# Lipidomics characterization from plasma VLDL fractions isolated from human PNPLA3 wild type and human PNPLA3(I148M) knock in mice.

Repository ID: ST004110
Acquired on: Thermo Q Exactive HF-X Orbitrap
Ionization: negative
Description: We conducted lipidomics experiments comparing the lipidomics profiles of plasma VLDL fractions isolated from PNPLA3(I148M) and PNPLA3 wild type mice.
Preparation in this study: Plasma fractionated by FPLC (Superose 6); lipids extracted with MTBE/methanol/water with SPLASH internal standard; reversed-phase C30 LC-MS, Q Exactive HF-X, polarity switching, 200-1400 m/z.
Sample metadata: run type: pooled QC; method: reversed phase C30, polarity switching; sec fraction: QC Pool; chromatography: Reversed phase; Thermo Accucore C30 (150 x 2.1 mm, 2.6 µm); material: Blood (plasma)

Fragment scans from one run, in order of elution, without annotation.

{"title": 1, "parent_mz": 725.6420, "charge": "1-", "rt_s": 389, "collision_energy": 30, "x": [101.9422, 447.1901, 355.2788, 481.0670, 240.7474, 469.8647, 93.0660, 177.1575, 323.0052, 131.0131, 351.0020], "h": [100, 98, 87, 86, 85, 85, 82, 82, 80, 80, 76]}

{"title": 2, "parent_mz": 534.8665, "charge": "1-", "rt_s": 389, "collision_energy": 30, "x": [335.8161, 61.9872, 276.1013, 91.0207, 438.9939, 249.8526, 368.2725, 420.7736, 196.7706, 247.2405], "h": [100, 98, 85, 84, 83, 80, 80, 78, 78, 75]}

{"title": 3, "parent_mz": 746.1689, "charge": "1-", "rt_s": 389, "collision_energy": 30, "x": [61.9872], "h": [100]}

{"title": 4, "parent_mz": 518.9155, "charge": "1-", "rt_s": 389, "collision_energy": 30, "x": [62.0072, 464.1235, 70.8954, 104.0645], "h": [100, 96, 90, 89]}

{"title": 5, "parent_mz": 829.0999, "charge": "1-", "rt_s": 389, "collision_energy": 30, "x": [128.0093, 162.8920, 575.0829, 199.8566, 228.7710, 92.0161, 175.0080, 244.2587], "h": [100, 25, 21, 21, 20, 19, 19, 18]}

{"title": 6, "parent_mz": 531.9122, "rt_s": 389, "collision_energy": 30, "x": [61.9872, 470.1506, 195.2449, 67.9467, 303.0032, 193.9117], "h": [100, 29, 25, 25, 25, 24]}

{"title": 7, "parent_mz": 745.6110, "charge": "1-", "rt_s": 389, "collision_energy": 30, "x": [61.9873, 394.7076, 562.1207, 570.9551, 82.9200, 106.0073], "h": [100, 2, 2, 2, 2, 2]}

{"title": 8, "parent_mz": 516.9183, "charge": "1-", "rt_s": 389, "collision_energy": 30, "x": [460.5567, 475.5298, 345.1175, 468.4644, 318.2137], "h": [100, 92, 85, 85, 80]}

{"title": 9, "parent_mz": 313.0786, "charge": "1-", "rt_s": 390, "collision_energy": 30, "x": [91.0210, 74.9897, 297.0467, 93.0003], "h": [100, 6, 4, 3]}

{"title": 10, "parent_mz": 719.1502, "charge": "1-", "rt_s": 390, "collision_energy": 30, "x": [82.0253, 303.2175, 214.9549, 480.8305, 648.8270], "h": [100, 100, 93, 88, 81]}

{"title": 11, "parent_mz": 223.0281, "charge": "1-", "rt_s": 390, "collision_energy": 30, "x": [223.0280, 213.4728], "h": [100, 2]}

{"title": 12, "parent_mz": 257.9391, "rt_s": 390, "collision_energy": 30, "x": [257.9390, 128.0089, 95.9214, 107.0412, 206.8551], "h": [100, 5, 3, 2, 2]}

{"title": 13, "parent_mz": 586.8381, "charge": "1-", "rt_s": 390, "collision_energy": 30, "x": [210.2698, 560.4017, 210.2487, 492.7116], "h": [100, 27, 26, 25]}

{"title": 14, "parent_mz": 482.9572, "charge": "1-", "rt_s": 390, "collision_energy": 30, "x": [478.1397, 303.7990, 394.0723, 195.1974, 141.8967, 252.1954, 162.1053, 450.0304, 109.0358], "h": [100, 90, 85, 82, 76, 75, 73, 71, 71]}

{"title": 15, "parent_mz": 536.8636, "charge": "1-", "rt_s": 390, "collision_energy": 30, "x": [61.9873, 353.2278, 353.8560, 283.3181, 414.5015, 57.9967], "h": [100, 75, 68, 67, 65, 52]}

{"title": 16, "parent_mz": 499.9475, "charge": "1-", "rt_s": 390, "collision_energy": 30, "x": [61.9872, 275.0903, 463.5517, 170.0108, 85.0851, 80.0339, 227.8025, 162.1088], "h": [100, 31, 26, 24, 24, 23, 23, 22]}

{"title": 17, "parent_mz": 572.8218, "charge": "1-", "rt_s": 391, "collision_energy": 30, "x": [210.2509, 210.2632, 67.0693, 471.8560, 162.1152, 70.0897, 320.6524, 428.8527], "h": [100, 19, 10, 10, 9, 8, 8, 8]}

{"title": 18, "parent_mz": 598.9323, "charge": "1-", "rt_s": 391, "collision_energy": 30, "x": [210.2510, 210.2292, 315.2961, 468.4893, 199.0737, 210.2662, 208.2095, 458.7870, 183.1900, 150.9050, 435.2061, 54.0096], "h": [100, 62, 31, 28, 26, 25, 25, 25, 25, 24, 22, 21]}

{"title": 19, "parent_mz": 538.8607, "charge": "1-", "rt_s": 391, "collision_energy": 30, "x": [411.2460, 389.0794, 210.0866, 209.7839, 215.2697, 78.1123, 71.9868], "h": [100, 90, 85, 82, 76, 74, 68]}

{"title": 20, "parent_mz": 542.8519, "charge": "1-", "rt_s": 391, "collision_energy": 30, "x": [210.2604, 162.1173, 269.8708, 149.1819, 202.9636, 536.0727, 213.7789, 141.8156, 118.0289], "h": [100, 7, 7, 7, 7, 6, 6, 6, 6]}

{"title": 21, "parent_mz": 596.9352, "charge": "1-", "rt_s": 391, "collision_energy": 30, "x": [302.6018, 53.7688, 351.8975, 96.3057, 105.1888, 106.1596, 50.0111, 93.4664, 93.4159, 54.6842, 103.1913, 137.2252], "h": [100, 16, 16, 15, 15, 14, 14, 14, 14, 14, 14, 13]}

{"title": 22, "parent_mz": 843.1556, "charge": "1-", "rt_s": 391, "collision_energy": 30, "x": [258.7787, 307.2463, 263.7424, 64.9146], "h": [100, 97, 87, 86]}

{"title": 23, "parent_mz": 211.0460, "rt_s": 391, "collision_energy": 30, "x": [112.9845, 178.9105, 68.9946, 79.9886, 74.0140, 195.7785, 73.0898, 50.0504, 82.0806], "h": [100, 91, 26, 23, 21, 21, 20, 20, 17]}

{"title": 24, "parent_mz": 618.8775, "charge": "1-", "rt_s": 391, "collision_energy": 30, "x": [115.9197, 100.9328, 427.8026, 116.0579, 565.8264, 119.9332, 162.0920, 592.3193, 372.9181, 236.0163, 158.9744, 250.0190, 94.1080, 145.8983, 52.0253], "h": [100, 63, 54, 49, 48, 48, 47, 46, 46, 46, 45, 42, 41, 40, 39]}

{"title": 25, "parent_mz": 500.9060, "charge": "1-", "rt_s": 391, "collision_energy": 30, "x": [478.7618, 173.0397, 76.8830, 79.1038], "h": [100, 79, 69, 68]}

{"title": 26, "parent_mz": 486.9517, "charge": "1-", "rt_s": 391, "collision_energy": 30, "x": [349.4160, 174.1377, 417.7320, 214.2151, 346.0382, 202.1288, 183.9065, 61.9872], "h": [100, 90, 90, 89, 85, 83, 81, 80]}

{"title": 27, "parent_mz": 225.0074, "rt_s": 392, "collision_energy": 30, "x": [225.0072, 211.1627, 208.9761, 211.1504, 199.8534], "h": [100, 64, 22, 15, 7]}

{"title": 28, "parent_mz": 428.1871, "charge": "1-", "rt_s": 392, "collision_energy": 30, "x": [211.1504, 383.1885, 100.9325, 377.2861, 115.9201, 386.0747, 211.1336, 189.2124, 127.1646, 97.9811, 86.1144, 298.8387, 92.0540, 173.9291, 112.1185], "h": [100, 49, 45, 34, 34, 33, 33, 32, 29, 29, 29, 27, 27, 26, 26]}

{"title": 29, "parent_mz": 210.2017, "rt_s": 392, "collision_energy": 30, "x": [150.0078, 112.9845, 178.9101, 149.0086, 153.1055, 125.9691, 183.9229, 151.0054, 50.9376], "h": [100, 95, 77, 54, 52, 52, 46, 45, 41]}

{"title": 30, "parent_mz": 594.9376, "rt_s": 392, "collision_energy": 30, "x": [210.2059, 210.2189, 162.0772, 163.1994, 532.8329, 69.9766, 315.8162, 437.1623, 66.9188, 102.9654], "h": [100, 98, 17, 14, 13, 13, 13, 13, 12, 11]}

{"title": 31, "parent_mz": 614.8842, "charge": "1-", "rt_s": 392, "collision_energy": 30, "x": [210.2035, 210.1858, 501.6925, 210.2260, 445.0688], "h": [100, 41, 21, 20, 20]}

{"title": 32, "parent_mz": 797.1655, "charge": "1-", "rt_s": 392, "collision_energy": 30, "x": [210.7784, 112.9846, 68.9947, 657.1063, 283.7306, 430.1040, 577.8849, 366.9401, 359.0496, 561.0996, 58.0685, 323.3607, 101.9539, 208.7607, 111.0643, 130.1025, 97.0136], "h": [100, 59, 18, 12, 9, 9, 9, 9, 8, 8, 8, 8, 8, 7, 7, 7, 7]}

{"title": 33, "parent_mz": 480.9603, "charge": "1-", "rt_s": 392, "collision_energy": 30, "x": [59.0128, 409.3102, 212.0757, 127.0742, 461.1532, 342.6676, 85.9824, 82.9335, 116.1370], "h": [100, 65, 51, 46, 44, 41, 40, 39, 36]}

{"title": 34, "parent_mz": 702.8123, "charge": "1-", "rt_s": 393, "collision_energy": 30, "x": [115.9196, 100.9327, 700.2361, 158.9753, 486.3726, 260.7362, 165.7979, 274.0828, 310.2017, 500.0718, 253.8482, 377.6835, 392.8207, 399.2387, 96.1210], "h": [100, 90, 58, 58, 54, 54, 49, 48, 46, 45, 44, 41, 41, 40, 38]}

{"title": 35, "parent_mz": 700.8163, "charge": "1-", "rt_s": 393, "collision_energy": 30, "x": [100.9325, 115.9198, 158.9747, 119.8528, 455.4288, 121.9827, 184.0286, 193.8057, 108.0337, 128.9942], "h": [100, 100, 63, 29, 27, 27, 27, 26, 25, 24]}

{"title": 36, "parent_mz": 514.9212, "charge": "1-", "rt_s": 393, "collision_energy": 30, "x": [388.4097, 502.1680, 202.1174, 190.0004, 460.3583, 408.7462, 117.9976, 450.2973, 204.9580, 191.7814, 124.1031, 105.1187], "h": [100, 98, 95, 93, 90, 88, 84, 83, 83, 80, 77, 76]}

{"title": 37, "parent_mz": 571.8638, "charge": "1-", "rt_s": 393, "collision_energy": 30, "x": [61.9873, 162.0804, 277.2453, 551.9524, 285.9643, 240.8073, 97.0623, 468.3500, 144.9828, 230.1293], "h": [100, 27, 25, 22, 21, 19, 19, 19, 18, 18]}

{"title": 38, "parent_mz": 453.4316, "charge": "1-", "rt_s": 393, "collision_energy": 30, "x": [59.0127, 210.9504, 453.4315, 210.9710, 61.9872, 423.4227, 202.0608, 394.4394, 159.8197, 202.1171, 169.8654, 66.0183], "h": [100, 83, 61, 37, 32, 26, 24, 23, 23, 22, 21, 21]}

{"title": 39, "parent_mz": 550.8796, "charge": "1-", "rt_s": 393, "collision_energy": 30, "x": [89.1064, 219.2475, 62.9033, 52.0746], "h": [100, 97, 94, 91]}

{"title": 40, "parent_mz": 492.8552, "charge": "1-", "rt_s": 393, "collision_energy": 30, "x": [162.0840, 336.2404, 293.1884, 144.1118, 308.6997, 66.0029, 235.8131, 204.8447, 150.9279], "h": [100, 98, 88, 88, 84, 84, 81, 78, 72]}

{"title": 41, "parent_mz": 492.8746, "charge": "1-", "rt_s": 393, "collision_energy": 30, "x": [341.0520, 360.2308, 99.9997, 153.0654, 350.7466, 90.9758, 489.4279, 183.8171], "h": [100, 86, 86, 81, 81, 80, 77, 74]}

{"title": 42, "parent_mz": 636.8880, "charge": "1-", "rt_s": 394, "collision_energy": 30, "x": [115.9195, 94.1107, 363.2995, 100.9326, 558.5399, 135.1738, 503.3296, 272.2926, 191.8627, 88.0309, 506.2783, 198.9191, 490.0339], "h": [100, 88, 81, 78, 76, 74, 74, 73, 71, 70, 70, 62, 62]}

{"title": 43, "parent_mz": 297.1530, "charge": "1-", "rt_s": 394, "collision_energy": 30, "x": [297.1530, 281.0161, 149.0089, 264.9850, 203.1373, 73.9834, 267.9796], "h": [100, 13, 8, 6, 2, 2, 2]}

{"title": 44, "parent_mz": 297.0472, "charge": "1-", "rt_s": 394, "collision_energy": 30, "x": [297.0469, 281.0158, 264.9845, 149.0085, 95.8814, 92.0413, 244.1725, 178.8535, 237.0351], "h": [100, 30, 17, 11, 4, 4, 3, 3, 3]}

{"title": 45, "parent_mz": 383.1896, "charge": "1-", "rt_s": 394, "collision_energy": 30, "x": [383.1898, 116.9275, 211.1068, 99.9247, 211.0936, 100.9327, 115.9197, 211.1159, 371.1906, 321.1895, 357.1542, 222.2419, 357.8106, 219.8443, 158.1961, 84.9375, 173.0170, 57.0399], "h": [100, 78, 50, 30, 25, 13, 12, 11, 9, 8, 7, 7, 7, 7, 6, 6, 6, 6]}

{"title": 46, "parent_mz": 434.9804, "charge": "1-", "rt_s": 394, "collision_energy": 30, "x": [210.1800, 210.1690, 177.1746, 275.1494, 211.0825, 59.0203], "h": [100, 13, 7, 6, 6, 6]}

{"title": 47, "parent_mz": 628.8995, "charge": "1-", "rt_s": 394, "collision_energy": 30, "x": [210.1765, 210.1553, 210.2016, 361.7917, 543.8087, 119.8858, 58.0033, 301.6957], "h": [100, 47, 29, 27, 25, 25, 24, 24]}

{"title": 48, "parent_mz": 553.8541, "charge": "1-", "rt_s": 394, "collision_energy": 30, "x": [212.9722, 61.9872, 468.1537, 70.0364, 55.9997, 51.0153, 142.0892, 56.0509], "h": [100, 91, 18, 15, 15, 14, 14, 12]}

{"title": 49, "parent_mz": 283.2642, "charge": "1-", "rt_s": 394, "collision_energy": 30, "x": [283.2642, 223.0282, 212.9681, 63.0866, 84.0607], "h": [100, 14, 9, 5, 5]}

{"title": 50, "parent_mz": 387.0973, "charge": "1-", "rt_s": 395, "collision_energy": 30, "x": [165.0399, 280.0499, 287.0377, 63.0427, 56.0505, 77.1035, 142.1538, 134.1605], "h": [100, 91, 91, 81, 74, 72, 70, 69]}

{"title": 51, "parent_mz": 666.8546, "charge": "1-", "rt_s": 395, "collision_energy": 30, "x": [100.9326, 115.9197, 158.9748, 58.9260, 559.5475, 619.6502, 91.0801, 195.8350, 162.0490, 160.1847, 258.2005, 99.1360], "h": [100, 97, 91, 20, 20, 20, 20, 20, 19, 19, 18, 18]}
